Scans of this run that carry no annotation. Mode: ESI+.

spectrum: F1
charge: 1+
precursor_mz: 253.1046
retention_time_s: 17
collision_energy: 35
data:
  49.981: 6
  62.010: 5
  67.054: 7
  85.945: 19
  85.953: 6
  86.945: 29
  114.105: 5
  127.956: 42
  128.956: 70
  129.964: 9
  145.966: 68
  146.966: 100
  163.977: 24
  164.977: 38
  168.982: 13
  169.983: 11
  173.185: 5
  187.977: 22
  188.978: 65
  205.987: 20
  206.988: 52
  211.993: 15
  230.004: 16
  238.081: 26
  253.104: 62

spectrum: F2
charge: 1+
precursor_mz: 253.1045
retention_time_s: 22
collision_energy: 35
data:
  51.939: 6
  80.952: 6
  85.945: 37
  86.945: 28
  86.948: 6
  105.070: 8
  127.956: 60
  128.956: 86
  129.963: 9
  145.835: 6
  145.966: 76
  146.966: 100
  163.977: 33
  164.977: 47
  169.983: 13
  187.977: 26
  188.977: 71
  202.006: 6
  205.987: 27
  206.988: 66
  211.994: 20
  215.196: 6
  230.005: 18
  238.081: 25
  253.104: 81

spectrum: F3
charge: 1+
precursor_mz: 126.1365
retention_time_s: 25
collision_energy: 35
data:
  41.038: 69
  42.034: 83
  44.046: 34
  45.918: 30
  57.070: 50
  58.065: 46
  61.092: 64
  62.088: 100
  69.033: 54
  69.044: 93
  70.048: 65
  105.028: 26
  110.079: 49
  111.087: 37

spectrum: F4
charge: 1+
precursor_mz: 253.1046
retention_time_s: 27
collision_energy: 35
data:
  44.021: 6
  55.907: 6
  69.937: 6
  71.931: 5
  77.051: 5
  85.945: 26
  86.945: 37
  89.949: 6
  104.956: 6
  127.956: 65
  128.956: 71
  129.963: 9
  145.966: 74
  146.966: 100
  147.974: 7
  163.977: 26
  164.977: 30
  169.982: 13
  170.967: 8
  181.893: 5
  187.977: 28
  188.977: 63
  205.987: 27
  206.988: 55
  207.031: 5
  211.994: 19
  230.005: 12
  236.814: 6
  238.081: 20
  253.104: 64

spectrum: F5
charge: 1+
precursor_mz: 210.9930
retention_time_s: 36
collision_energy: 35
data:
  41.038: 35
  43.018: 82
  55.054: 100
  55.055: 30
  57.070: 39
  67.054: 92
  69.070: 49
  81.070: 76
  91.054: 46
  93.070: 44
  95.085: 68
  109.101: 41
  143.990: 37

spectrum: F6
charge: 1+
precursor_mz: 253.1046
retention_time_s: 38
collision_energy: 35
data:
  48.913: 5
  59.049: 5
  67.925: 4
  81.042: 4
  85.945: 25
  86.945: 25
  127.956: 53
  128.956: 69
  129.964: 13
  140.852: 4
  145.966: 62
  146.966: 100
  149.981: 5
  163.977: 22
  164.977: 30
  169.982: 15
  187.977: 30
  188.977: 53
  205.987: 17
  206.988: 40
  210.992: 6
  211.994: 14
  217.195: 5
  230.005: 13
  238.080: 16
  253.104: 59

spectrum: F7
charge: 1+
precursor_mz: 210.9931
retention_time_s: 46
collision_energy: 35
data:
  43.018: 67
  55.054: 87
  55.994: 26
  57.070: 33
  57.902: 25
  67.054: 100
  69.070: 33
  81.070: 78
  83.085: 59
  91.054: 30
  95.085: 89
  107.085: 35
  109.101: 31
  187.810: 28

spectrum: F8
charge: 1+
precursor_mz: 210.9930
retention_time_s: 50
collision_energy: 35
data:
  41.038: 31
  43.018: 69
  55.054: 76
  67.054: 72
  69.070: 26
  70.046: 27
  81.070: 92
  91.054: 42
  93.070: 40
  95.085: 100
  98.134: 26
  109.101: 43
  119.022: 27
  119.085: 38
  141.829: 28
  156.019: 30
  206.061: 27

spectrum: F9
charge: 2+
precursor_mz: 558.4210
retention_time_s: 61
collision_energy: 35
data:
  83.085: 4
  87.044: 3
  87.080: 7
  89.060: 38
  101.060: 7
  101.096: 13
  103.075: 26
  115.075: 2
  115.112: 9
  117.091: 4
  129.091: 2
  131.107: 9
  133.086: 9
  145.122: 17
  147.101: 9
  159.138: 49
  161.117: 2
  173.154: 8
  175.133: 2
  177.112: 1
  189.148: 4
  191.128: 5
  203.164: 15
  205.143: 4
  217.180: 8
  249.170: 2
  261.206: 1
  293.196: 1
  307.211: 3
  325.222: 1
  351.238: 2
  365.253: 1
  369.247: 1
  540.449: 2
  541.394: 38
  558.420: 100

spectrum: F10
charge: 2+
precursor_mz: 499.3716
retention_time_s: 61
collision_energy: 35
data:
  83.085: 6
  87.044: 15
  87.080: 15
  89.059: 100
  101.059: 30
  101.096: 17
  103.075: 66
  115.075: 4
  115.111: 17
  117.091: 13
  129.091: 6
  131.106: 12
  133.086: 31
  143.106: 6
  145.122: 26
  147.101: 41
  159.138: 63
  161.117: 15
  173.153: 18
  178.287: 21
  189.148: 8
  191.127: 18
  203.164: 20
  205.143: 14
  217.179: 12
  219.159: 7
  233.175: 4
  249.169: 8
  263.185: 5
  263.701: 5
  490.858: 6
  499.370: 7
  648.452: 4
  706.493: 6
  764.536: 6
  808.562: 5

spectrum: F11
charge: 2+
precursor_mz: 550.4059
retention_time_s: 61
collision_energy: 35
data:
  83.085: 7
  87.044: 13
  87.080: 13
  89.059: 100
  101.059: 24
  101.096: 17
  103.075: 58
  115.075: 5
  115.111: 15
  117.091: 9
  129.090: 4
  131.106: 15
  133.085: 34
  145.122: 23
  147.101: 31
  159.137: 59
  161.117: 10
  173.153: 16
  177.112: 8
  178.284: 5
  178.294: 4
  189.148: 5
  191.127: 17
  203.164: 15
  205.143: 17
  217.179: 12
  219.159: 5
  249.169: 7
  263.700: 5
  532.443: 7
  541.891: 7
  542.392: 5
  550.402: 8
  764.533: 5
  808.561: 5
  866.603: 4

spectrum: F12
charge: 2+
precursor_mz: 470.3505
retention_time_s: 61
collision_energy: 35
data:
  83.085: 8
  87.044: 13
  87.080: 12
  89.059: 100
  101.059: 23
  101.096: 20
  103.075: 55
  115.075: 4
  115.111: 13
  117.091: 7
  129.091: 5
  131.106: 10
  133.086: 29
  143.107: 4
  145.122: 21
  147.101: 29
  159.138: 47
  161.117: 8
  173.154: 13
  177.112: 7
  189.148: 5
  191.128: 13
  203.164: 15
  205.143: 13
  217.180: 8
  249.170: 6
  263.185: 4
  307.212: 3
  351.238: 3
  389.342: 8
  417.336: 3
  435.347: 3
  453.343: 6
  648.455: 4
  706.497: 5
  750.523: 4

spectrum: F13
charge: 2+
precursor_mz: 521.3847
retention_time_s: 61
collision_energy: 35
data:
  81.070: 4
  83.085: 8
  87.044: 14
  87.080: 11
  89.059: 100
  101.059: 21
  101.096: 15
  103.075: 51
  115.112: 12
  117.091: 8
  129.091: 6
  131.106: 12
  133.086: 34
  145.122: 20
  147.101: 30
  159.138: 53
  161.117: 8
  173.154: 12
  177.112: 7
  178.285: 6
  189.149: 5
  191.128: 17
  203.164: 17
  205.143: 16
  217.180: 7
  219.159: 4
  249.170: 5
  263.701: 5
  307.212: 4
  467.389: 6
  485.401: 7
  503.411: 20
  512.872: 8
  513.375: 4
  750.523: 4
  808.567: 5

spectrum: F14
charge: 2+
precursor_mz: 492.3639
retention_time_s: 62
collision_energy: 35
data:
  83.085: 7
  87.044: 12
  87.080: 11
  89.059: 100
  101.059: 19
  101.096: 17
  103.075: 43
  115.111: 11
  117.091: 7
  129.091: 4
  131.106: 12
  133.086: 35
  145.122: 22
  147.101: 28
  159.138: 42
  161.117: 7
  173.153: 7
  177.112: 7
  178.286: 4
  189.148: 6
  191.128: 16
  203.164: 17
  205.143: 11
  217.180: 7
  219.159: 3
  235.154: 4
  249.170: 4
  256.694: 3
  263.701: 3
  351.238: 3
  483.851: 3
  484.352: 4
  648.454: 3
  692.481: 3
  706.497: 4
  750.523: 3

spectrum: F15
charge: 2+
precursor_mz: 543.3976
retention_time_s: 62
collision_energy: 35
data:
  83.085: 7
  87.044: 12
  87.080: 10
  89.059: 100
  101.059: 21
  101.096: 16
  103.075: 46
  115.075: 3
  115.111: 14
  117.091: 8
  129.091: 5
  131.106: 12
  133.085: 39
  145.086: 3
  145.122: 22
  147.101: 27
  159.138: 47
  160.141: 3
  161.117: 7
  173.153: 11
  177.112: 10
  178.286: 6
  189.148: 8
  191.127: 22
  203.164: 18
  205.143: 12
  217.179: 6
  219.159: 4
  235.153: 4
  249.169: 7
  285.714: 4
  292.722: 3
  525.465: 4
  534.883: 5
  543.398: 14
  750.520: 4

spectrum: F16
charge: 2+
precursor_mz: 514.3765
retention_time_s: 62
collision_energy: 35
data:
  83.085: 6
  87.044: 13
  87.080: 9
  89.059: 100
  101.059: 16
  101.096: 17
  103.075: 39
  115.112: 11
  117.091: 5
  129.091: 5
  131.106: 12
  133.086: 37
  145.122: 24
  147.101: 21
  159.138: 41
  161.117: 7
  173.154: 5
  177.112: 9
  178.291: 5
  189.149: 5
  191.128: 17
  203.164: 15
  205.144: 11
  217.180: 6
  235.154: 4
  249.170: 4
  256.694: 4
  263.701: 4
  285.714: 4
  307.212: 3
  497.370: 3
  505.865: 6
  692.481: 4
  736.509: 4
  750.523: 3
  794.551: 4

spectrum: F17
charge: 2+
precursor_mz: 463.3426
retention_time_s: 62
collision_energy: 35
data:
  81.070: 5
  83.085: 8
  87.044: 11
  87.080: 10
  89.059: 100
  95.085: 3
  99.080: 5
  101.059: 16
  101.096: 14
  103.075: 35
  109.101: 3
  115.075: 4
  115.111: 9
  117.091: 6
  129.091: 4
  131.106: 11
  133.086: 39
  145.122: 20
  147.101: 27
  149.606: 3
  159.138: 40
  161.117: 8
  173.153: 6
  177.112: 10
  189.148: 4
  191.128: 17
  203.164: 13
  205.143: 10
  217.180: 5
  235.154: 5
  249.169: 4
  445.330: 5
  445.366: 8
  463.339: 14
  634.437: 4
  692.477: 5

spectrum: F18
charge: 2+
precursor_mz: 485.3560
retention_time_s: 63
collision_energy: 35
data:
  83.085: 7
  85.065: 4
  87.044: 14
  87.080: 9
  89.059: 100
  90.063: 3
  101.059: 16
  101.096: 14
  103.075: 31
  115.111: 8
  117.091: 6
  129.091: 4
  131.106: 11
  133.085: 45
  145.122: 19
  147.101: 21
  159.137: 34
  161.117: 5
  173.153: 4
  177.112: 9
  178.288: 15
  189.148: 6
  191.127: 14
  203.164: 12
  205.143: 9
  217.180: 4
  235.154: 4
  249.169: 4
  256.693: 3
  263.700: 3
  293.196: 2
  432.355: 3
  467.389: 4
  678.463: 3
  692.481: 2
  736.497: 3

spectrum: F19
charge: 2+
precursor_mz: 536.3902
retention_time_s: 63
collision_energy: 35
data:
  83.085: 6
  87.044: 14
  87.080: 8
  89.059: 100
  101.059: 14
  101.096: 15
  103.075: 32
  115.111: 9
  117.091: 5
  129.091: 4
  131.106: 10
  133.086: 40
  145.122: 25
  147.101: 24
  159.138: 40
  161.117: 5
  173.154: 6
  177.112: 12
  178.285: 5
  189.149: 8
  191.128: 15
  203.164: 14
  205.143: 8
  217.180: 5
  219.159: 3
  235.154: 4
  249.170: 4
  256.694: 4
  263.701: 4
  285.714: 4
  293.196: 4
  501.396: 4
  527.878: 7
  536.395: 7
  736.506: 4
  794.548: 3

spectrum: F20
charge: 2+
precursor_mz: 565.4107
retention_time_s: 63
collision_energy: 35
data:
  83.085: 7
  87.044: 17
  87.080: 9
  89.059: 100
  101.059: 21
  101.096: 12
  103.075: 37
  115.075: 4
  115.111: 10
  117.091: 8
  129.091: 6
  131.106: 14
  133.085: 42
  145.122: 19
  147.101: 23
  159.138: 44
  161.117: 5
  173.153: 8
  177.112: 10
  178.287: 10
  189.148: 7
  191.127: 17
  203.164: 13
  205.143: 10
  217.179: 7
  235.153: 6
  249.170: 8
  255.188: 4
  256.692: 4
  270.708: 4
  292.721: 4
  529.425: 4
  547.433: 6
  556.898: 8
  565.406: 11
  794.542: 5

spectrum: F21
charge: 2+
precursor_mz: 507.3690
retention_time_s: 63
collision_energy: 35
data:
  83.085: 5
  87.044: 16
  87.080: 7
  89.059: 100
  90.063: 3
  101.059: 15
  101.096: 15
  103.075: 29
  115.111: 8
  117.091: 4
  129.091: 5
  131.070: 3
  131.106: 10
  133.085: 43
  145.122: 22
  147.101: 20
  159.137: 31
  161.117: 5
  173.153: 5
  175.132: 2
  177.112: 11
  178.287: 15
  189.148: 6
  191.127: 16
  203.164: 13
  205.143: 8
  217.179: 4
  235.154: 4
  256.693: 3
  263.701: 4
  278.706: 3
  293.195: 3
  498.855: 4
  507.366: 5
  736.503: 4
  780.527: 4

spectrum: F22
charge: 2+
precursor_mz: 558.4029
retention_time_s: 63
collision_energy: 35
data:
  83.085: 5
  85.064: 3
  87.044: 17
  87.080: 8
  89.059: 100
  101.059: 14
  101.096: 12
  103.075: 28
  115.075: 3
  115.111: 6
  117.091: 6
  129.091: 7
  131.106: 8
  133.085: 47
  145.122: 21
  147.101: 21
  159.137: 31
  161.117: 5
  173.153: 4
  177.112: 14
  178.290: 17
  189.148: 5
  191.127: 14
  203.163: 10
  205.143: 6
  217.178: 3
  234.679: 3
  235.154: 5
  249.169: 4
  256.692: 4
  263.701: 3
  279.179: 3
  293.194: 3
  323.206: 3
  549.889: 4
  882.603: 3

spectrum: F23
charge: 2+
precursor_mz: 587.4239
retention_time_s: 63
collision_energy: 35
data:
  87.044: 20
  87.080: 10
  89.059: 100
  99.064: 8
  101.059: 25
  103.075: 36
  109.200: 7
  129.090: 14
  131.106: 15
  131.272: 8
  133.085: 64
  145.122: 24
  146.781: 9
  147.101: 37
  148.588: 9
  153.628: 10
  159.137: 55
  161.117: 15
  173.153: 11
  177.112: 26
  178.288: 84
  189.149: 14
  191.127: 26
  203.164: 16
  205.143: 17
  221.285: 10
  222.900: 11
  227.969: 10
  237.550: 13
  242.717: 13
  247.772: 12
  249.169: 13
  263.185: 15
  297.197: 12
  517.976: 15
  587.420: 14

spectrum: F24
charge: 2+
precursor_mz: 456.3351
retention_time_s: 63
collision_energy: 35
data:
  80.384: 6
  87.044: 20
  87.751: 6
  88.662: 7
  89.059: 100
  93.307: 6
  101.059: 21
  101.096: 9
  103.075: 23
  117.091: 7
  129.025: 7
  129.091: 8
  131.069: 7
  131.106: 12
  133.086: 45
  133.718: 7
  145.122: 15
  147.101: 17
  159.138: 19
  161.117: 10
  177.112: 7
  178.289: 57
  191.127: 12
  203.164: 10
  205.144: 10
  215.031: 6
  229.288: 7
  263.184: 8
  263.700: 7
  469.435: 7
  676.925: 7
  803.609: 7

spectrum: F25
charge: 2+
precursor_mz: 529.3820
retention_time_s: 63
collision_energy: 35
data:
  83.085: 4
  87.044: 17
  87.080: 7
  89.059: 100
  101.059: 15
  101.096: 11
  103.075: 28
  115.111: 5
  117.091: 6
  129.091: 5
  131.106: 10
  133.086: 46
  136.676: 3
  145.122: 21
  147.101: 19
  149.604: 5
  149.614: 4
  149.628: 4
  159.138: 23
  159.370: 3
  173.153: 5
  177.112: 13
  178.291: 4
  189.148: 8
  191.127: 14
  203.164: 14
  205.143: 4
  235.155: 6
  242.677: 4
  249.686: 4
  256.692: 5
  285.715: 4
  408.765: 3
  451.021: 4
  722.497: 3
  928.300: 3

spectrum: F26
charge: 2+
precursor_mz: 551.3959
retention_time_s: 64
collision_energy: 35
data:
  83.085: 12
  87.044: 12
  89.059: 100
  97.199: 8
  103.075: 17
  117.090: 9
  133.085: 43
  145.122: 20
  147.101: 11
  147.768: 9
  159.138: 21
  168.103: 8
  177.112: 14
  178.284: 50
  178.294: 30
  183.671: 8
  191.127: 16
  203.164: 15
  207.938: 8
  300.928: 9
  362.543: 10
  413.121: 11
  416.750: 8
  468.218: 8
  489.382: 9
  776.241: 10
  987.664: 10

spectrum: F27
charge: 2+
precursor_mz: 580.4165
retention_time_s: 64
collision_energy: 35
data:
  89.059: 17
  91.710: 8
  97.655: 7
  101.060: 7
  102.153: 7
  107.908: 7
  109.008: 7
  110.021: 8
  110.838: 7
  115.681: 8
  118.792: 8
  129.164: 9
  176.127: 9
  178.282: 26
  178.291: 100
  260.748: 12
  316.271: 13
  728.213: 15

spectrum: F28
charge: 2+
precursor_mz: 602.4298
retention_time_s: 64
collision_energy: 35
data:
  87.044: 17
  89.059: 100
  89.062: 16
  101.059: 25
  117.269: 14
  124.522: 13
  131.106: 17
  133.085: 55
  137.167: 17
  143.417: 18
  145.122: 26
  147.101: 26
  152.995: 15
  159.137: 23
  165.293: 20
  173.333: 16
  176.428: 18
  178.283: 74
  178.293: 85
  191.127: 22
  195.366: 20
  198.033: 19
  204.061: 20
  228.341: 20
  257.501: 19
  275.850: 19
  319.333: 18
  325.509: 20
  336.650: 19
  348.233: 20
  364.934: 21
  387.313: 24
  413.213: 27
  505.170: 22
  565.656: 20
  1058.844: 30

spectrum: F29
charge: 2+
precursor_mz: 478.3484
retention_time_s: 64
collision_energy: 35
data:
  80.400: 12
  81.693: 12
  83.889: 13
  85.269: 14
  89.059: 36
  100.061: 16
  103.075: 13
  114.535: 14
  125.207: 12
  129.209: 14
  138.946: 14
  172.269: 12
  178.286: 100
  199.266: 15
  291.006: 13
  358.979: 15
  369.332: 15
  374.302: 14
  455.754: 17

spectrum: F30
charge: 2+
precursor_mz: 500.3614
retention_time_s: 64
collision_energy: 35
data:
  79.670: 18
  87.044: 28
  89.059: 100
  95.831: 20
  101.534: 18
  103.075: 32
  109.224: 19
  112.280: 19
  129.121: 20
  133.086: 67
  145.680: 18
  148.475: 22
  149.584: 22
  149.596: 20
  149.608: 42
  149.620: 34
  149.632: 21
  149.643: 19
  178.290: 40
  203.165: 20
  211.056: 23
  245.223: 20
  269.687: 19
  314.536: 21
  326.579: 23
  330.298: 20
  599.925: 21
  925.326: 25

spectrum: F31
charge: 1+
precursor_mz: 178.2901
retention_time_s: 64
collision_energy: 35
data:
  70.962: 53
  71.947: 50
  86.000: 55
  91.054: 100

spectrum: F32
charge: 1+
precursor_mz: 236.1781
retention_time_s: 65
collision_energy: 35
data:
  58.065: 4
  86.096: 100
  87.099: 50

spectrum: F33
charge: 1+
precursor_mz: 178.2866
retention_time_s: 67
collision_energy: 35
data:
  45.033: 47
  46.977: 27
  68.045: 28
  72.046: 29
  91.054: 100

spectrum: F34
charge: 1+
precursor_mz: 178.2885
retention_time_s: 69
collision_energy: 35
data:
  45.033: 46
  51.938: 39
  54.068: 40
  61.908: 33
  91.054: 100
  92.049: 47
  137.071: 46

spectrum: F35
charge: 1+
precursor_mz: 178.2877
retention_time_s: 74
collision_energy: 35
data:
  43.018: 33
  45.033: 72
  65.038: 53
  67.054: 31
  87.983: 31
  88.021: 32
  91.054: 100
  92.049: 64
  121.088: 60
  137.071: 71
  168.130: 37

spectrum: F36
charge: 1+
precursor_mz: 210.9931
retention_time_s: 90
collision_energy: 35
data:
  43.018: 53
  55.054: 92
  57.070: 41
  67.054: 100
  69.070: 64
  81.070: 86
  83.085: 62
  91.054: 38
  93.070: 50
  95.085: 90
  100.890: 29
  190.879: 30

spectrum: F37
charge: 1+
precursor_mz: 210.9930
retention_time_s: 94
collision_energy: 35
data:
  43.018: 85
  47.933: 28
  55.054: 96
  57.070: 38
  67.054: 71
  69.070: 32
  70.903: 27
  79.054: 35
  81.070: 79
  93.070: 43
  95.085: 100
  144.865: 29
  145.967: 28
  150.166: 27

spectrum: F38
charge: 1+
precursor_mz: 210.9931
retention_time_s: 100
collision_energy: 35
data:
  43.018: 81
  55.054: 90
  57.070: 49
  67.054: 100
  69.070: 62
  81.070: 82
  83.085: 35
  91.054: 43
  95.060: 32
  95.085: 71
  100.862: 36
  178.893: 34
  178.956: 42

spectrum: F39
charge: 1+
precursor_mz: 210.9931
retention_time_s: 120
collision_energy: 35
data:
  41.038: 49
  43.018: 63
  55.054: 100
  56.061: 34
  57.070: 32
  67.054: 96
  69.070: 55
  81.070: 71
  93.070: 35
  95.085: 92
  109.101: 39
  170.071: 30

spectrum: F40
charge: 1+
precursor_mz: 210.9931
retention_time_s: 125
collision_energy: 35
data:
  41.038: 34
  43.018: 100
  55.054: 46
  67.054: 64
  69.070: 51
  81.069: 94
  83.085: 28
  85.945: 32
  86.945: 35
  93.069: 36
  95.085: 74
  109.101: 31

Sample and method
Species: Homo sapiens
Mass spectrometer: Thermo Orbitrap Fusion Lumos Tribrid
This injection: method: HILIC positive; treatment: CD19 CAR T cell therapy; clinical group: leukemia, short-term responder to CD19 CAR T therapy; material: bone marrow serum; time: day 28 after CAR T infusion; sample source: Bone marrow serum
Study: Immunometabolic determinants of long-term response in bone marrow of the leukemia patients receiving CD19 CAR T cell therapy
